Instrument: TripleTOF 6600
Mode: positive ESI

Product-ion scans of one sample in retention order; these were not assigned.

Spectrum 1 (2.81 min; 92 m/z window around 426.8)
strong (>30%): 436.225 397.204
medium (5-30%): 449.781 441.796 437.228 404.210 403.223 398.207 386.194 234.141

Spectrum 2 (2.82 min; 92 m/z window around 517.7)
strong (>30%): 523.259 510.288
medium (5-30%): 545.237 532.270 524.262 511.290 445.793 442.797 441.796 234.141

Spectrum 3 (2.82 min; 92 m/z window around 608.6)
strong (>30%): 606.194 583.310 577.181 567.224 564.203 561.200 548.230 532.255 500.844 454.839

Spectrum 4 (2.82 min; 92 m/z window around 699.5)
strong (>30%): 716.308 704.092 651.101 622.155 621.154 608.205 603.166 602.173 567.225 553.165

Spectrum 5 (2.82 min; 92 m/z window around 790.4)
strong (>30%): 747.057 679.080 651.110 649.612 638.101 636.889 628.642 622.677 614.113 204.081

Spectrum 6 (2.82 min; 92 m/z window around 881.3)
strong (>30%): 797.054 796.518 783.074 780.051 776.169 657.670 657.091 652.582 621.124 596.115

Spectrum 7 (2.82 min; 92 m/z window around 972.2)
strong (>30%): 874.951 868.065 839.953 838.382 791.447 775.683 767.604 763.553 685.549 641.860

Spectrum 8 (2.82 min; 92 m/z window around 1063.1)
strong (>30%): 904.931 874.870 860.604 854.549 843.593 830.543 813.511 806.594 748.006 726.466

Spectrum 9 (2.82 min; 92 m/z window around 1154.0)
strong (>30%): 956.480 931.487 905.873 887.343 883.797 870.379 857.624 821.494 806.372 777.513

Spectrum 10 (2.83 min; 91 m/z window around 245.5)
strong (>30%): 289.160 262.133 255.649
medium (5-30%): 436.226 397.204 267.060 262.636 256.150 234.142 207.110

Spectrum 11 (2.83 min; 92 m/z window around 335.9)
strong (>30%): 332.149 297.079 281.047
medium (5-30%): 342.151 333.149 308.087 299.067 298.081 283.048 282.047

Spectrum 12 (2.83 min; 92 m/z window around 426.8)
strong (>30%): 436.227 397.204
medium (5-30%): 437.230 406.221 404.208 403.225 402.189 398.207
weak (<5%): 441.800 234.145

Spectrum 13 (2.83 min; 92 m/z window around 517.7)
strong (>30%): 523.258 510.287
medium (5-30%): 532.268 524.260 511.289 445.792 442.797 441.795 234.143
weak (<5%): 525.264

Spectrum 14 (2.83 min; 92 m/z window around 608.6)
strong (>30%): 599.162 583.179 578.175 577.185 567.226 561.205 548.242 547.169 545.234 500.845

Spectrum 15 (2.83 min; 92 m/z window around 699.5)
strong (>30%): 639.129 637.128 620.123 612.583 608.045 606.188 592.167 585.172 518.723 518.228

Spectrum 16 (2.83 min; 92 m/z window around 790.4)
strong (>30%): 701.087 699.630 682.059 680.093 667.111 659.743 655.092 652.605 652.096 630.752

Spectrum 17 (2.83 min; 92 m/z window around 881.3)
strong (>30%): 753.645 747.055 729.572 724.610 709.058 687.886 654.598 645.726 610.711 569.145

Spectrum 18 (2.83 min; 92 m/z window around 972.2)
strong (>30%): 922.949 836.560 835.973 831.101 829.592 817.633 815.567 814.909 755.091 730.107

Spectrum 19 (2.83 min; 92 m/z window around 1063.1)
strong (>30%): 923.604 899.554 882.549 821.539 815.009 802.674 800.504 787.404 786.498 758.984

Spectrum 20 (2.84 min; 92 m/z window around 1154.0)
strong (>30%): 966.893 954.146 915.886 903.592 885.892 878.850 842.896 835.906 814.985 791.971

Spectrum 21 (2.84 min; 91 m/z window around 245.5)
strong (>30%): 289.163 262.133 255.650
medium (5-30%): 436.229 397.203 267.060 262.635 256.149 223.061 207.110

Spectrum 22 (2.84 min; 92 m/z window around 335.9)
strong (>30%): 332.150 322.186 299.069 297.079 281.048
medium (5-30%): 342.150 322.519 298.080 283.045 282.050

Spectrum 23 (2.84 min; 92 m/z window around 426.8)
strong (>30%): 436.226 397.205
medium (5-30%): 563.255 437.228 406.217 404.210 403.225 402.190 398.210 388.208

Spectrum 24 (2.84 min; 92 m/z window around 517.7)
strong (>30%): 523.258 510.290
medium (5-30%): 532.272 524.261 511.292 482.781 445.789 442.801 441.796
weak (<5%): 545.239

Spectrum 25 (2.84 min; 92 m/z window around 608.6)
strong (>30%): 567.218 564.202 562.221 561.201 560.887 559.900 548.236 520.729 500.854 355.069

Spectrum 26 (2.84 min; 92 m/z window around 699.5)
strong (>30%): 691.349 655.571 621.124 593.656 585.189 579.767 567.205 555.171 553.174 484.724

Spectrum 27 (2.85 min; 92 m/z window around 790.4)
strong (>30%): 783.338 711.527 708.044 694.068 693.679 684.421 665.604 662.631 643.085 610.670

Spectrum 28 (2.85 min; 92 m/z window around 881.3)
strong (>30%): 824.533 770.535 769.552 766.483 724.988 717.567 715.581 643.846 569.612 568.618

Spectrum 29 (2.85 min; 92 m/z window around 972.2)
strong (>30%): 987.568 986.529 964.600 964.538 855.500 824.535 791.631 769.453 758.603 654.607

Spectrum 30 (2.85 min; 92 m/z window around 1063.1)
strong (>30%): 907.588 904.160 896.672 884.891 875.571 875.513 831.630 827.427 825.417 738.642
